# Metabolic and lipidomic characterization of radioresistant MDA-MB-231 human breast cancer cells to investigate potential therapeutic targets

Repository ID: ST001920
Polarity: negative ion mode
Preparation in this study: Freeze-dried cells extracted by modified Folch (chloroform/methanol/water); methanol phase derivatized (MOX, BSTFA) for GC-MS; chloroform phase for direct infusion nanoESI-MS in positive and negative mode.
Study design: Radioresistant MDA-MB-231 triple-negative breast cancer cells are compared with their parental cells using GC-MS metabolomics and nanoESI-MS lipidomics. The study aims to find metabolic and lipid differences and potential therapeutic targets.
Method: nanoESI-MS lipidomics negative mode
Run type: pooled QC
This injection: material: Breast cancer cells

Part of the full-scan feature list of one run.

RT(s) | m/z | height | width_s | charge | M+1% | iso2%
118 | 832.4 | 2.6e3 | 2 | - | - | -
118 | 581.7 | 2.3e3 | 1 | - | - | -
118 | 863.7 | 4.7e3 | 1 | - | - | -
118 | 612.7 | 4.6e3 | 11 | - | - | -
118 | 615.6 | 3.8e3 | 2 | - | - | -
118 | 576.4 | 2.5e3 | 1 | - | - | -
118 | 583.9 | 5.6e3 | 1 | - | - | -
118 | 609.2 | 5.2e3 | 2 | - | - | -
118 | 580.9 | 3.2e3 | 10 | - | - | -
119 | 567.3 | 4.4e3 | 6 | - | - | -
119 | 633.0 | 3.2e3 | 12 | - | - | -
119 | 776.6 | 2.6e3 | 2 | - | - | -
119 | 719.7 | 2.4e3 | 1 | - | - | -
119 | 594.8 | 3.6e3 | 2 | - | - | -
119 | 614.9 | 2.2e3 | 1 | - | - | -
119 | 640.2 | 2.3e3 | 2 | - | - | -
119 | 560.2 | 4.8e3 | 5 | - | - | -
119 | 748.7 | 3.5e3 | 1 | - | - | -
119 | 551.1 | 3.2e3 | 3 | - | - | -
119 | 509.3 | 3.8e3 | 1 | - | - | -
